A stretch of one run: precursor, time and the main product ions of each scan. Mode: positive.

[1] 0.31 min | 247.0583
w, <4%:
116.0749
m, 4-15%:
96.0098	114.0383	103.0406
s, 15-50%:
85.0299
vs, >50%:
113.0357

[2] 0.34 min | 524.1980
m, 4-15%:
147.0446	183.0841	119.0492	166.0577	163.0607	137.0788
s, 15-50%:
123.0441
vs, >50%:
165.0556	182.0817	136.0763

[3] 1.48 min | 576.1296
s, 15-50%:
236.0232	397.0710	210.0444	228.0558	327.1021	192.0337	272.0433	218.0123
vs, >50%:
254.0341	415.0816

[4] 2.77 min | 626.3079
m, 4-15%:
541.0081	622.0309	385.2726	478.9900	241.0846	559.0159	369.1433
s, 15-50%:
624.0338	384.2708
vs, >50%:
623.0311

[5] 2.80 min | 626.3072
m, 4-15%:
541.0099	622.0293	512.3316	478.9878	385.2741	559.0198	540.0020
s, 15-50%:
624.0353	384.2703
vs, >50%:
623.0312

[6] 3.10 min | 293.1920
m, 4-15%:
99.0447	128.1067	81.0715
s, 15-50%:
102.0920	123.1167
vs, >50%:
202.1082	145.0513

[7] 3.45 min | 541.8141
m, 4-15%:
216.1343	227.1025	245.1322	130.0512	129.1028	512.2816
s, 15-50%:
147.0779	216.0989	530.2928
vs, >50%:
244.1291

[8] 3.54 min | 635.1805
m, 4-15%:
286.0871	437.1052
s, 15-50%:
311.0802	635.1791	156.0759	474.1307	318.0614	354.0930
vs, >50%:
473.1304	353.0885

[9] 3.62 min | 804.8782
w, <4%:
205.0806	70.0684	228.1340
m, 4-15%:
244.1308	496.7357	284.1220	304.1390
s, 15-50%:
303.1372	155.0826
vs, >50%:
302.1355

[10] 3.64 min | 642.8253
w, <4%:
640.2962	127.0875	629.3246
m, 4-15%:
528.2764	205.0822	70.0672	284.1253
s, 15-50%:
155.0815	303.1384
vs, >50%:
302.1352

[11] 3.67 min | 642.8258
m, 4-15%:
303.1375	70.0669	205.0830	528.2766	147.0776	401.2043	245.1321
s, 15-50%:
244.1285	155.0826
vs, >50%:
302.1353

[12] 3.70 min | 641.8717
m, 4-15%:
245.1338	201.1231	216.0983	130.0495	227.1017	216.1353	631.3484
s, 15-50%:
147.0773	173.1281
vs, >50%:
244.1290

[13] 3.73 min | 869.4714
s, 15-50%:
226.1194	737.4210	567.3128	525.2661	700.3717
vs, >50%:
699.3685	355.1612	454.2305	624.3346	869.4739

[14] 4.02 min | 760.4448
m, 4-15%:
213.1602	245.1337	129.1013	504.2477	524.3207	354.2152	86.0978
s, 15-50%:
185.1648	147.0780
vs, >50%:
244.1295

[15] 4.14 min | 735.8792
m, 4-15%:
406.2116	713.3624	141.1022	226.1187
s, 15-50%:
157.1343	405.7105	528.2988	185.1284	185.0935
vs, >50%:
527.2952

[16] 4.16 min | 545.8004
s, 15-50%:
326.1714	351.2026	245.1287	204.1343	120.0815	199.1083	143.1187	460.7483
vs, >50%:
217.1340	227.1031

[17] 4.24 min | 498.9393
m, 4-15%:
247.1434	169.0970	245.1297
s, 15-50%:
219.1495	227.1036	129.1032	217.1343	199.1080	186.1236
vs, >50%:
120.0816

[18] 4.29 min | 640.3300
s, 15-50%:
227.1032	217.1341	169.0975	326.1697	555.7955	245.1284	220.1515
vs, >50%:
219.1496	120.0817	247.1440

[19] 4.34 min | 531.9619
m, 4-15%:
199.1073
s, 15-50%:
217.1337	227.1031	129.1028	247.1445	169.0980	141.1027	326.1714
vs, >50%:
120.0816	219.1494

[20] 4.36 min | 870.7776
m, 4-15%:
485.1511	245.1343	296.1632	239.0728	526.2686	147.0788
s, 15-50%:
244.1288	467.1418	342.1854
vs, >50%:
341.1822

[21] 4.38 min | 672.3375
m, 4-15%:
415.2330	189.0737	325.1877	70.0667
s, 15-50%:
212.1038	183.1481	205.0983	159.0937	146.0596
vs, >50%:
188.0709

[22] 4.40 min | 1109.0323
m, 4-15%:
422.2407
s, 15-50%:
950.9608	951.4600	211.1434	416.2383	183.1494	951.9583
vs, >50%:
415.2343	1109.0292	212.1035

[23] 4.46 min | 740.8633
m, 4-15%:
389.2151	185.0924
s, 15-50%:
233.0949	217.1340	226.1556	245.1313	714.3776	264.1417	326.1700
vs, >50%:
263.1390

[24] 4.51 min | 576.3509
s, 15-50%:
231.1705	342.2030	183.1492	155.0823	86.0979	391.2307	447.2697
vs, >50%:
404.7278	390.7294	405.2275

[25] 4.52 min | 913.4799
s, 15-50%:
844.4484	219.1351	913.4812	625.3185	496.2781	690.3650	348.1780
vs, >50%:
284.1240	843.4465	397.2075

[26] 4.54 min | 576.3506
s, 15-50%:
183.1497	86.0976	390.7290	231.1703	342.2047	391.2299	155.0814	300.1606
vs, >50%:
404.7275	405.2278

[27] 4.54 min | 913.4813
m, 4-15%:
397.2102
s, 15-50%:
183.1503	157.1335	211.1446	185.1287	284.1244	86.0974	301.1955	843.4465
vs, >50%:
300.1919

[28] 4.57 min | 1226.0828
s, 15-50%:
950.9632	550.2535	951.4618	211.1451	522.2556	416.2357	951.9680
vs, >50%:
415.2352	437.1658	1226.0792

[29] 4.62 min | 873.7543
s, 15-50%:
605.2567	212.1027	416.2374	534.2203
vs, >50%:
188.0707	415.2346	183.1501	718.3405	205.0981	211.1443

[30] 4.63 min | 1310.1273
m, 4-15%:
719.3420	211.1445	416.2367	534.2179	183.1493
s, 15-50%:
718.3415	605.2552	690.3461
vs, >50%:
1310.1262	415.2342

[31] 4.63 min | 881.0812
s, 15-50%:
211.1459	881.0840	169.0973	416.2379	534.2199
vs, >50%:
415.2344	188.0707	183.1496	205.0973	718.3411

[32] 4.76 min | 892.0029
s, 15-50%:
181.0977	681.4196	197.1290	169.1344	681.9204
vs, >50%:
292.1295	892.0026	421.1716	136.0766	342.2389

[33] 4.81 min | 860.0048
vs, >50%:
169.1340	860.0049	258.1091	230.1135	240.0982	211.1452	197.1289	850.9988	231.1699	437.2022

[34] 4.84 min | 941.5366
s, 15-50%:
136.0761	181.0980	441.3083	730.9526	730.3770	731.4548	826.4575
vs, >50%:
941.5370	292.1299	421.1724

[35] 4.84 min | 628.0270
m, 4-15%:
293.1324
s, 15-50%:
421.1730	231.1704	169.1342	86.0985	197.1292	275.1031
vs, >50%:
136.0762	292.1302	181.0979

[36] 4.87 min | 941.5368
s, 15-50%:
181.0978	441.3078	730.9527	197.1288	730.3765	231.1709
vs, >50%:
292.1295	941.5370	421.1723	136.0761

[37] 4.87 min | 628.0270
m, 4-15%:
258.1096
s, 15-50%:
181.0978	421.1715	169.1345	231.1712	86.0986	197.1285	183.1498
vs, >50%:
136.0765	292.1290

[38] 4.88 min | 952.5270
m, 4-15%:
296.1967	136.0763	583.3254	217.1332	169.1367	638.3563	834.4755	183.1511	120.0804
vs, >50%:
952.5276

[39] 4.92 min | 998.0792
s, 15-50%:
258.1094	441.3080	249.1607	277.1551	136.0763	292.1296	843.4595
vs, >50%:
998.0787	534.2560	405.2138

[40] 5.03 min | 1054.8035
s, 15-50%:
441.3080	421.1722	928.5004
vs, >50%:
647.3398	292.1289	136.0766	428.2141	227.1753	244.0932	299.1712

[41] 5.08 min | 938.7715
s, 15-50%:
197.1293	929.0001	681.9228	342.2383	681.4182	299.2066	258.1088
vs, >50%:
136.0754	169.1348	183.1497

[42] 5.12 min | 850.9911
s, 15-50%:
338.1360	441.3075	211.1450	438.2051	183.1494	550.2853
vs, >50%:
437.2058	231.1694	169.1341	409.2067

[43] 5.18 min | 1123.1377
vs, >50%:
730.9534	197.1291	169.1338	310.2123	441.3076	731.4548	1008.5457	136.0765	231.1710	744.0792

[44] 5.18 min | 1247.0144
m, 4-15%:
491.2672	217.1339	331.1591	203.1031	641.3692
s, 15-50%:
640.3677	231.0988	429.2183	441.3113
vs, >50%:
428.2139

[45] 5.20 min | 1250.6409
s, 15-50%:
231.0971	641.3691	429.2173	245.1288	323.1704	331.1599	203.1047	216.0984
vs, >50%:
428.2129	640.3673

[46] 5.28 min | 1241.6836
vs, >50%:
1151.6913	1131.5745	441.3083	864.4516	734.3738	649.3223	864.9532	730.9525	807.9088	1131.0732

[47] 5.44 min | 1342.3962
s, 15-50%:
1057.5385	638.3522	227.1043	326.1730	476.2251	1058.5464	1032.6013	1033.6202
vs, >50%:
475.2225	583.3252

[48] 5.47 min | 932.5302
s, 15-50%:
339.2028	258.1081	667.8445
vs, >50%:
136.0765	231.1714	914.5151	169.1329	197.1284	801.4341	292.1306

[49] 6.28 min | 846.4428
w, <4%:
129.0562
m, 4-15%:
416.2198	147.0626	120.0885
s, 15-50%:
415.2137	135.0808	281.1384	438.1974
vs, >50%:
437.1931	119.0861

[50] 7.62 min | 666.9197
m, 4-15%:
133.0894	144.0767	177.1108	377.2177	622.0396	289.1494	89.0614	166.0897	333.1952
vs, >50%:
666.9186

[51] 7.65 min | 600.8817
m, 4-15%:
89.0603	133.0878	144.0765	166.0927	333.1855	265.2534
vs, >50%:
600.8780

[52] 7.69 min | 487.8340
s, 15-50%:
333.1874	377.2159	124.0815	80.0566	463.2599
vs, >50%:
133.0862	89.0619	177.1144

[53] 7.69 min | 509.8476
s, 15-50%:
144.0769	323.2566	333.1885	135.0028
vs, >50%:
133.0856

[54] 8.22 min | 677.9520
s, 15-50%:
519.2554	177.1136	333.1964
vs, >50%:
133.0864	89.0611	184.0744

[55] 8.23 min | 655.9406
s, 15-50%:
365.1039	333.1978	166.0903	377.2209
vs, >50%:
89.0621	177.1117	144.0777	133.0858

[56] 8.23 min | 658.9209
m, 4-15%:
133.0870	89.0606	377.2190
vs, >50%:
658.9219

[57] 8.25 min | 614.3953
w, <4%:
133.0867	177.1134	89.0606	289.1644	166.0880	333.1871	221.1385	188.1021
m, 4-15%:
144.0762
vs, >50%:
614.3921

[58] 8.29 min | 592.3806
m, 4-15%:
177.1100	184.0749	133.0862
vs, >50%:
592.3792

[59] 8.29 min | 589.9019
vs, >50%:
587.5447	133.0875

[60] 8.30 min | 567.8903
s, 15-50%:
133.0872	327.3376	144.0807	311.3127	177.1118	89.0625
vs, >50%:
310.3126	282.2801

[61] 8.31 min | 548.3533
w, <4%:
89.0611	377.2144	545.3463
m, 4-15%:
133.0850
vs, >50%:
548.3533

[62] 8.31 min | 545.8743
s, 15-50%:
177.1163	525.2899	365.1055
vs, >50%:
133.0844	144.0761	166.0896

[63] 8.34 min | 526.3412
m, 4-15%:
377.2141
vs, >50%:
526.3389

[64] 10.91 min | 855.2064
w, <4%:
295.8964	299.0654	355.0788
m, 4-15%:
365.1061	357.0659
vs, >50%:
855.2077

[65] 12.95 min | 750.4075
m, 4-15%:
317.8756	365.1065	368.9476	215.9981	237.9846	152.9643
s, 15-50%:
710.3832	712.3831
vs, >50%:
709.3817	711.3784

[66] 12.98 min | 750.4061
m, 4-15%:
295.8979	365.1056	694.3496	215.9974	237.9794	317.8773
s, 15-50%:
710.3841	712.3839
vs, >50%:
709.3809	711.3786

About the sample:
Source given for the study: food metagenome
MS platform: maXis
Method: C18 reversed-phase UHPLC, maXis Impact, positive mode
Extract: ethanol
Material: yogurt
Dataset: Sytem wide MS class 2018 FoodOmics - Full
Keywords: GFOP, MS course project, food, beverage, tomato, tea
